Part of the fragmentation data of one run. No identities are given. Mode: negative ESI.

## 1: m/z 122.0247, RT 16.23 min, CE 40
MZ: 51.4472, 56.7759, 94.0290, 94.3504, 102.2927, 113.7769, 122.0245
norm. int.: 22, 22, 27, 30, 31, 28, 100

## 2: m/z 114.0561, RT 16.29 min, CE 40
MZ: 112.9697, 114.0195, 114.0560
norm. int.: 1, 1, 100

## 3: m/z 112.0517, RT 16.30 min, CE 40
MZ: 68.9958, 112.0516
norm. int.: 2, 100

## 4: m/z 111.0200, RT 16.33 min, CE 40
MZ: 89.4821, 95.0608, 111.0200
norm. int.: 3, 4, 100

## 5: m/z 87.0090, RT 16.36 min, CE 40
MZ: 56.0543, 87.0090
norm. int.: 26, 100

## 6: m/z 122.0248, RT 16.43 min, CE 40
MZ: 60.0172, 91.1118, 94.0296, 122.0247
norm. int.: 34, 31, 52, 100

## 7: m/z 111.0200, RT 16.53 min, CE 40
MZ: 65.6865, 83.2634, 84.2902, 92.2498, 95.5642, 99.8670, 111.0200
norm. int.: 3, 4, 3, 4, 3, 4, 100

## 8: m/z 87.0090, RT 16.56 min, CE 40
MZ: 59.0572, 72.9116, 79.8793, 87.0090
norm. int.: 22, 28, 22, 100

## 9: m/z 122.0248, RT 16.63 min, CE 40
MZ: 61.9881, 83.0051, 122.0248
norm. int.: 38, 34, 100

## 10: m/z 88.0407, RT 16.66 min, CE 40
MZ: 82.9109, 88.0407
norm. int.: 1, 100

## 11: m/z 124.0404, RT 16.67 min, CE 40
MZ: 51.5216, 59.0138, 69.1420, 74.6479, 75.9856, 91.7431, 115.5455, 121.2692
norm. int.: 60, 100, 77, 66, 66, 70, 70, 71

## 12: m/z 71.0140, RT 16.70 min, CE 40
MZ: 55.6272, 71.0138
norm. int.: 35, 100

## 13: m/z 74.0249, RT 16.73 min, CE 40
MZ: 54.3131, 57.9932, 63.7068, 71.9188, 72.1845, 74.0249
norm. int.: 2, 3, 2, 2, 2, 100

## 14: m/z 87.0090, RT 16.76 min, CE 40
MZ: 52.5665, 57.3560, 87.0089
norm. int.: 21, 21, 100

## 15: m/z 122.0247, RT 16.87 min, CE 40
MZ: 52.9430, 60.0170, 122.0245
norm. int.: 30, 44, 100

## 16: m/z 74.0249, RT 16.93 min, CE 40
MZ: 57.0444, 61.5552, 74.0248
norm. int.: 2, 2, 100

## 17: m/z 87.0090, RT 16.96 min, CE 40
MZ: 61.0700, 63.5412, 87.0089
norm. int.: 17, 18, 100

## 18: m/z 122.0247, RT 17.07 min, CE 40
MZ: 60.0172, 61.9881, 94.0303, 122.0249
norm. int.: 31, 51, 32, 100

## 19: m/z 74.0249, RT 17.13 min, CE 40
MZ: 54.5879, 67.1208, 68.0939, 68.5615, 74.0248
norm. int.: 2, 2, 2, 2, 100

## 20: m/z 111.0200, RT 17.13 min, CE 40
MZ: 59.4465, 63.6903, 69.8412, 78.5303, 89.4301, 111.0200
norm. int.: 4, 3, 4, 4, 4, 100

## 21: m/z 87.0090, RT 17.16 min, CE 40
MZ: 87.0089
norm. int.: 100

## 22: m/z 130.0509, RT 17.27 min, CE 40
MZ: 88.0405, 130.0508
norm. int.: 100, 45

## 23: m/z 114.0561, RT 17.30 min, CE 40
MZ: 66.0348, 114.0561
norm. int.: 2, 100

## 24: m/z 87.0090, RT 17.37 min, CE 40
MZ: 50.9649, 51.0019, 87.0090
norm. int.: 19, 17, 100

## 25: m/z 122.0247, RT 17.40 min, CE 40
MZ: 60.0169, 88.8951, 94.0296, 122.0248
norm. int.: 36, 33, 56, 100

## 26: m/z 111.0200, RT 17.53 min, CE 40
MZ: 58.5386, 79.8845, 100.4314, 111.0201
norm. int.: 4, 4, 4, 100

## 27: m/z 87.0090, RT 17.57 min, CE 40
MZ: 51.2174, 53.4805, 62.3721, 66.7669, 74.6412, 78.7788, 80.1239, 87.0088
norm. int.: 19, 22, 22, 22, 22, 20, 23, 100

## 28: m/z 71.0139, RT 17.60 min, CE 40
MZ: 55.7383, 71.0140
norm. int.: 34, 100

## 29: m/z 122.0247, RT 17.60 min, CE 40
MZ: 56.0532, 60.0170, 61.9883, 78.0354, 94.0301, 117.8747, 122.0246
norm. int.: 17, 29, 26, 19, 36, 21, 100

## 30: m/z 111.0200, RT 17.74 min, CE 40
MZ: 54.2725, 62.4296, 64.6458, 65.2933, 68.1609, 81.4164, 88.8661, 111.0199
norm. int.: 3, 3, 3, 4, 4, 3, 4, 100

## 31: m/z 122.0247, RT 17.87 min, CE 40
MZ: 59.0137, 60.0170, 68.9272, 77.8778, 122.0246
norm. int.: 28, 32, 21, 21, 100

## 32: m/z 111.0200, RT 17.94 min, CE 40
MZ: 62.7401, 70.4164, 81.5594, 85.4199, 93.8132, 99.1602, 111.0199
norm. int.: 4, 4, 5, 5, 5, 4, 100

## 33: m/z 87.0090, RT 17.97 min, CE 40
MZ: 63.8042, 87.0089
norm. int.: 24, 100

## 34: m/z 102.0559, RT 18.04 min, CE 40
MZ: 67.6785, 102.0560
norm. int.: 12, 100

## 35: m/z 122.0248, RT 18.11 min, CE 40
MZ: 60.0169, 61.9883, 94.0298, 122.0246
norm. int.: 51, 30, 59, 100

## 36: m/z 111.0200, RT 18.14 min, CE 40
MZ: 55.7968, 57.2004, 57.6581, 59.5699, 75.2012, 90.0588, 111.0199
norm. int.: 2, 3, 3, 3, 3, 3, 100

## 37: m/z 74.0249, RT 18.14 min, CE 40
MZ: 74.0249
norm. int.: 100

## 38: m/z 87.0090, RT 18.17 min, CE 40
MZ: 62.9259, 64.9409, 87.0090
norm. int.: 30, 24, 100

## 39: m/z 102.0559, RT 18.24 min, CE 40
MZ: 56.3182, 69.2558, 72.1141, 89.7472, 97.5269, 102.0560
norm. int.: 20, 19, 19, 22, 19, 100

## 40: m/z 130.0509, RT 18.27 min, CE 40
MZ: 88.0406, 130.0510
norm. int.: 100, 59

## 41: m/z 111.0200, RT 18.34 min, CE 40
MZ: 50.7039, 53.6224, 55.2709, 66.3989, 74.7187, 82.3732, 84.8565, 84.9202, 106.7454, 111.0200
norm. int.: 3, 3, 3, 3, 4, 4, 3, 4, 3, 100

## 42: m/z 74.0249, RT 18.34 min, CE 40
MZ: 56.1307, 74.0248
norm. int.: 2, 100

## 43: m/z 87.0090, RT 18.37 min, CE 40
MZ: 51.2531, 60.7116, 69.3029, 80.2445, 87.0089
norm. int.: 18, 17, 18, 21, 100

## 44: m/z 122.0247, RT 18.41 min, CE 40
MZ: 59.0137, 61.9882, 94.0298, 122.0246
norm. int.: 19, 27, 53, 100

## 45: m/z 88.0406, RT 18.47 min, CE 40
MZ: 85.4842, 88.0406
norm. int.: 1, 100

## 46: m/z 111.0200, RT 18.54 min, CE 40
MZ: 53.9332, 56.5167, 61.5245, 74.5547, 102.3339, 111.0199
norm. int.: 4, 3, 4, 4, 4, 100

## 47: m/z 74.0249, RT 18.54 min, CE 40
MZ: 62.3738, 74.0249
norm. int.: 2, 100

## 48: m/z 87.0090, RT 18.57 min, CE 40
MZ: 53.4119, 58.5667, 62.8437, 75.8457, 84.7203, 87.0087
norm. int.: 17, 18, 22, 20, 19, 100

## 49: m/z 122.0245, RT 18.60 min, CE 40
MZ: 60.0171, 94.0296, 118.9411, 122.0246
norm. int.: 41, 39, 27, 100

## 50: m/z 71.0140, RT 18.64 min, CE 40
MZ: 61.1996, 71.0138
norm. int.: 47, 100

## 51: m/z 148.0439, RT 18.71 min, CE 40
MZ: 58.1664, 60.5362, 69.1843, 70.0298, 88.0408, 105.6453, 120.0665
norm. int.: 22, 23, 24, 56, 53, 25, 100

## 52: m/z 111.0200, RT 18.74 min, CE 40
MZ: 57.3162, 111.0200
norm. int.: 4, 100

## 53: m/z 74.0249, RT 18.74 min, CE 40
MZ: 66.2925, 74.0248
norm. int.: 2, 100

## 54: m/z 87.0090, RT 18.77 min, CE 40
MZ: 50.2845, 51.1788, 51.4636, 52.2027, 73.8297, 77.4823, 87.0090
norm. int.: 15, 13, 17, 16, 18, 17, 100

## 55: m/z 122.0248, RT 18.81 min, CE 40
MZ: 59.0137, 60.0170, 62.0212, 122.0246
norm. int.: 35, 29, 32, 100

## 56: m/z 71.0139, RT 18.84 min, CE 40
MZ: 70.4391, 71.0139
norm. int.: 43, 100

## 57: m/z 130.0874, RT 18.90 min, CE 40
MZ: 88.0408, 130.0874
norm. int.: 4, 100

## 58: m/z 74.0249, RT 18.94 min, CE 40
MZ: 50.2349, 52.0749, 57.6832, 74.0249
norm. int.: 2, 2, 2, 100

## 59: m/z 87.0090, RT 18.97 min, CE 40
MZ: 63.4823, 66.6125, 79.1811, 80.2585, 87.0089
norm. int.: 18, 16, 18, 20, 100

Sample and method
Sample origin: Homo sapiens
Mass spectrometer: Thermo Q Exactive Plus Orbitrap
Material: tumor-infiltrating myeloid cells
Clinical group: glioblastoma
This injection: treatment: Tumor; chromatography: HILIC; Water''s Xbridge amide (100 x 3mm, 3.5 um)
Data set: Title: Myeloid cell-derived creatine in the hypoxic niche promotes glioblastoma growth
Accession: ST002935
